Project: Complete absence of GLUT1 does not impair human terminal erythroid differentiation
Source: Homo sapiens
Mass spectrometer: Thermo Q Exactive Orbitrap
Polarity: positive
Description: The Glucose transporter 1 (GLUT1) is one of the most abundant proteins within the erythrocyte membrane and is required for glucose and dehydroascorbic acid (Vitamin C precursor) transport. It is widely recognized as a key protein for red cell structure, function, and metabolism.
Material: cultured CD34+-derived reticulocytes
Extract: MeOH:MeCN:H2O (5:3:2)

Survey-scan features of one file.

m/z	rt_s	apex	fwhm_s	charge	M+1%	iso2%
228.232	41	5.1e4	3	-	-	-
215.223	41	4.2e4	5	-	-	-
312.795	41	3.7e4	3	-	-	-
237.996	41	3.2e4	3	-	-	-
262.907	42	5.4e4	4	-	-	-
476.961	42	3.7e4	2	-	-	-
160.920	42	3.5e4	4	-	-	-
248.932	42	3.3e4	2	-	-	-
296.821	42	3.0e4	3	-	-	-
145.097	42	8.3e4	2	-	-	-
86.061	42	6.2e4	63	-	-	-
127.087	42	2.8e4	8	-	-	-
98.061	42	2.7e4	7	-	-	-
214.969	43	5.4e4	4	-	-	-
182.902	43	4.7e4	4	-	-	-
222.888	43	3.4e4	3	-	-	-
147.169	43	2.4e4	5	-	-	-
189.052	43	3.7e4	4	-	-	-
379.212	44	9.0e4	6	-	-	-
230.964	44	3.7e4	6	-	-	-
246.938	44	3.6e4	5	-	-	-
111.092	44	2.1e4	2	-	-	-
88.076	44	1.3e5	9	-	-	-
76.077	44	8.9e4	3	-	-	-
117.103	44	7.8e4	7	-	-	-
104.071	44	4.3e4	11	-	-	-
106.087	44	3.9e4	3	-	-	-
129.102	44	3.2e4	8	-	-	-
115.087	44	3.1e4	11	-	-	-
378.057	44	2.3e4	10	-	-	-
208.982	46	1.5e5	9	-	-	-
372.544	46	1.3e5	21	-	-	-
172.956	46	9.5e4	14	-	-	-
317.196	46	5.6e4	5	-	-	-
284.164	46	4.8e4	6	-	-	-
187.000	46	2.3e5	40	-	-	-
182.029	46	7.3e4	7	-	-	-
299.014	46	2.7e4	6	-	-	-
151.937	46	2.2e4	11	-	-	-
131.930	46	2.2e5	14	-	-	-
224.956	46	2.8e4	6	-	-	-
190.971	46	1.6e4	2	-	-	-
140.995	47	1.8e5	45	-	-	-
171.149	47	1.2e5	79	-	-	-
356.076	47	8.0e4	16	-	-	-
133.927	47	7.4e4	13	-	-	-
193.930	47	7.1e4	14	-	-	-
744.082	47	6.7e4	16	-	-	-
149.940	47	6.6e4	13	-	-	-
159.013	47	6.6e4	6	-	-	-
450.018	47	5.3e4	10	-	-	-
293.025	47	5.1e4	14	-	-	-
168.989	47	4.5e4	18	-	-	-
174.953	47	3.7e4	10	-	-	-
373.046	47	3.6e4	14	-	-	-
150.979	47	3.1e4	17	-	-	-
133.930	47	2.9e4	8	-	-	-
355.070	47	2.8e4	61	-	-	-
122.984	47	2.6e4	16	-	-	-
240.122	47	2.5e4	3	-	-	-
93.602	47	2.2e4	15	-	-	-
136.931	47	2.2e4	14	-	-	-
111.021	47	2.0e4	3	-	-	-
569.174	47	1.8e4	3	-	-	-
172.977	47	1.4e5	10	-	-	-
233.059	47	1.4e5	5	-	-	-
547.193	47	4.7e4	5	-	-	-
340.080	47	3.5e4	16	-	-	-
362.010	47	3.4e4	5	-	-	-
184.080	47	1.9e4	3	-	-	-
311.098	47	1.8e4	3	-	-	-
113.024	47	1.7e4	13	-	-	-
237.221	47	1.7e4	53	-	-	-
125.023	47	1.6e4	3	-	-	-
615.174	47	4.3e4	3	-	-	-
290.080	47	2.9e4	5	-	-	-
637.157	47	2.8e4	3	-	-	-
651.113	47	2.8e4	5	-	-	-
142.032	47	2.8e4	5	-	-	-
126.987	47	2.2e4	7	-	-	-
133.032	47	2.1e4	4	-	-	-
229.907	47	1.6e4	4	-	-	-
270.966	47	1.6e4	5	-	-	-
162.022	48	6.9e4	5	-	-	-
76.023	48	4.7e4	3	-	-	-
256.080	48	3.3e4	6	-	-	-
116.017	48	3.2e4	4	-	-	-
245.059	48	2.5e4	5	-	-	-
460.183	48	1.3e4	3	-	-	-
635.140	48	7.2e4	6	-	-	-
168.013	48	7.1e4	9	-	-	-
150.058	48	4.4e4	5	-	-	-
272.053	48	2.3e4	5	-	-	-
144.982	48	2.2e4	16	-	-	-
269.567	48	1.6e4	2	-	-	-
308.582	49	6.1e4	5	-	-	-
144.997	49	5.9e4	8	-	-	-
412.138	49	4.5e4	5	-	-	-
85.089	49	3.7e4	13	-	-	-
484.116	49	3.5e4	5	-	-	-
